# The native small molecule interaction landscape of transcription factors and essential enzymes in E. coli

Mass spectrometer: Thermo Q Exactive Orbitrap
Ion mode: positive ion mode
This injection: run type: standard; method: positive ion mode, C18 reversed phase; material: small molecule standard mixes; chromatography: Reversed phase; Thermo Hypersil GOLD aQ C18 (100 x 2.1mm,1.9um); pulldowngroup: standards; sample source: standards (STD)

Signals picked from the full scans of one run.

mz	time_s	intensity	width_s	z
226.043	244	2.3e4	9	-
331.191	244	2.1e4	30	-
238.078	244	2.0e4	7	-
408.229	245	2.0e5	4	1
235.133	245	1.7e5	9	1
309.170	245	1.1e5	9	-
457.244	245	1.1e5	4	-
207.092	245	9.4e4	4	-
479.226	245	6.6e4	4	-
306.026	245	5.7e4	4	-
306.171	245	4.8e4	5	-
391.210	245	3.1e4	14	-
331.153	245	3.0e4	24	-
207.102	245	2.8e4	50	-
257.115	245	2.5e4	4	-
311.222	245	2.3e4	20	-
241.141	246	1.8e5	7	-
327.009	246	1.6e5	5	-
329.006	246	1.5e5	5	-
418.224	246	1.4e5	6	1
283.191	246	1.2e5	9	-
458.217	246	9.6e4	4	-
251.000	246	7.0e4	5	-
305.174	246	5.1e4	24	-
252.998	246	5.1e4	4	-
331.003	246	5.1e4	4	-
350.988	246	3.4e4	4	-
213.149	246	3.3e4	17	-
225.061	246	3.2e4	10	-
337.164	246	2.2e4	36	-
425.216	246	2.0e4	37	-
313.201	247	3.6e4	12	-
303.159	247	2.0e4	13	-
173.154	247	1.6e4	4	-
183.081	248	1.4e5	7	-
171.138	248	9.0e4	12	-
367.121	248	7.4e4	12	-
273.110	248	6.1e4	5	-
330.228	248	5.9e4	7	-
165.128	248	5.9e4	46	-
810.377	248	5.5e4	4	-
367.143	248	5.5e4	4	-
414.301	248	4.0e4	4	-
249.149	248	4.0e4	50	-
193.087	248	2.9e4	29	-
369.134	248	2.8e4	9	-
231.138	248	2.0e4	13	-
356.244	249	2.0e5	4	1
339.179	249	1.7e5	10	1
411.111	249	1.5e5	7	-
219.102	249	1.2e5	7	-
345.168	249	9.7e4	8	-
342.228	249	9.1e4	5	-
299.185	249	8.9e4	7	-
365.105	249	8.1e4	5	-
401.082	249	8.0e4	4	-
163.112	249	7.5e4	10	-
162.015	249	7.4e4	4	-
424.119	249	7.0e4	4	-
181.050	249	6.6e4	8	-
378.213	249	5.5e4	14	-
343.121	249	5.3e4	4	-
269.175	249	5.1e4	26	-
371.115	249	5.0e4	5	-
443.119	249	4.2e4	4	-
153.055	249	4.1e4	4	-
361.163	249	3.4e4	15	-
369.170	249	3.2e4	7	-
509.276	249	3.0e4	6	-
342.190	249	2.8e4	7	-
172.170	249	2.7e4	11	-
175.076	249	2.7e4	8	-
231.175	249	2.6e4	5	-
363.217	249	2.0e4	29	-
389.195	249	2.0e4	4	-
261.185	249	1.9e4	8	-
238.144	250	1.5e5	5	-
175.112	250	7.6e4	10	-
271.191	250	6.0e4	5	-
449.149	250	3.7e4	7	-
365.196	250	3.6e4	47	-
187.148	250	2.5e4	5	-
261.148	250	2.1e4	33	-
151.112	250	1.7e4	38	-
485.239	251	2.1e5	5	-
217.122	251	1.1e5	7	-
467.228	251	9.3e4	5	-
344.029	251	6.5e4	4	-
367.018	251	4.7e4	5	-
263.127	251	4.3e4	14	-
249.079	251	3.4e4	4	-
343.097	253	1.1e5	4	-
400.285	253	1.8e5	6	1
226.951	253	1.3e5	4	-
205.123	253	5.4e4	32	-
307.190	253	5.3e4	66	-
425.011	253	5.1e4	5	-
285.206	253	4.4e4	10	-
489.093	253	3.8e4	10	-
347.147	253	3.5e4	5	-
371.228	253	2.8e4	33	-
271.227	253	2.6e4	5	-
423.237	253	2.4e4	23	-
283.122	255	2.1e5	5	-
223.169	255	2.1e5	6	-
289.138	255	1.9e5	4	-
547.256	255	1.9e5	4	-
269.083	255	1.7e5	5	-
335.115	255	1.3e5	4	-
319.170	255	1.3e5	4	-
335.071	255	1.3e5	5	-
257.083	255	1.3e5	4	-
321.100	255	1.3e5	5	-
263.073	255	1.3e5	4	-
297.099	255	1.2e5	5	-
173.961	255	1.1e5	6	-
251.073	255	1.1e5	4	-
316.107	255	1.0e5	4	-
303.165	255	1.0e5	4	-
349.199	255	1.0e5	6	-
417.029	255	9.9e4	5	-
312.102	255	9.6e4	4	-
291.195	255	9.6e4	7	-
225.057	255	9.0e4	4	-
439.027	255	9.0e4	5	-
283.099	255	8.9e4	4	-
372.124	255	8.7e4	4	-
326.118	255	8.7e4	4	-
329.125	255	8.4e4	5	-
315.148	255	8.0e4	5	-
298.097	255	7.6e4	5	-
458.033	255	7.3e4	4	-
201.036	255	7.2e4	5	-
475.072	255	7.0e4	4	-
292.076	255	6.8e4	4	-
323.185	255	6.1e4	36	-
179.143	255	5.3e4	40	-
157.122	255	5.2e4	5	-
303.090	255	5.1e4	4	-
257.117	255	5.0e4	5	-
279.068	255	5.0e4	5	-
282.170	255	5.0e4	6	-
258.206	255	4.6e4	4	-
224.201	255	4.3e4	5	-
334.117	255	4.3e4	5	-
390.116	255	4.3e4	4	-
431.044	255	4.0e4	4	-
361.136	255	3.8e4	5	-
405.158	255	3.8e4	9	-
305.156	255	3.7e4	13	-
337.067	255	3.5e4	6	-
192.175	255	3.5e4	12	-
376.100	255	3.2e4	5	-
339.216	255	3.2e4	33	-
407.000	255	3.1e4	6	-
243.160	255	3.1e4	23	-
379.211	255	3.1e4	35	-
206.190	255	3.1e4	4	-
257.175	255	2.7e4	34	-
409.220	255	2.6e4	33	-
373.200	255	2.5e4	13	-
357.053	255	2.4e4	4	-
287.162	255	1.3e5	5	-
197.154	255	9.7e4	22	-
395.115	255	9.4e4	6	-
341.196	255	8.6e4	6	-
321.076	255	5.3e4	6	-
351.216	255	4.9e4	44	-
161.060	255	4.1e4	4	-
242.284	255	3.6e4	6	-
337.200	255	3.5e4	50	-
321.205	255	3.4e4	40	-
375.216	255	2.9e4	35	-
215.089	255	2.8e4	77	-
369.227	255	2.7e4	19	-
305.211	255	2.7e4	35	-
393.227	255	2.6e4	17	-
349.237	255	2.3e4	17	-
355.211	255	2.2e4	9	-
306.291	256	1.4e5	4	-
252.123	256	1.3e5	5	-
269.211	256	1.1e5	9	-
241.107	256	8.0e4	4	-
280.189	256	3.7e4	6	-
406.153	256	3.2e4	10	-
329.175	256	2.6e4	22	-
404.156	258	1.0e5	15	-
172.170	258	5.1e4	5	-
337.105	258	3.1e4	4	-
320.295	258	2.6e4	8	-
223.097	258	2.5e4	13	-
195.066	258	1.9e4	9	-
303.158	258	1.7e4	8	-
471.084	259	1.5e5	4	-
239.162	259	1.4e5	7	-
253.180	259	1.4e5	7	-
437.194	259	1.3e5	6	-
432.239	259	9.1e4	4	-
460.270	259	7.3e4	6	-
197.118	259	5.6e4	18	-
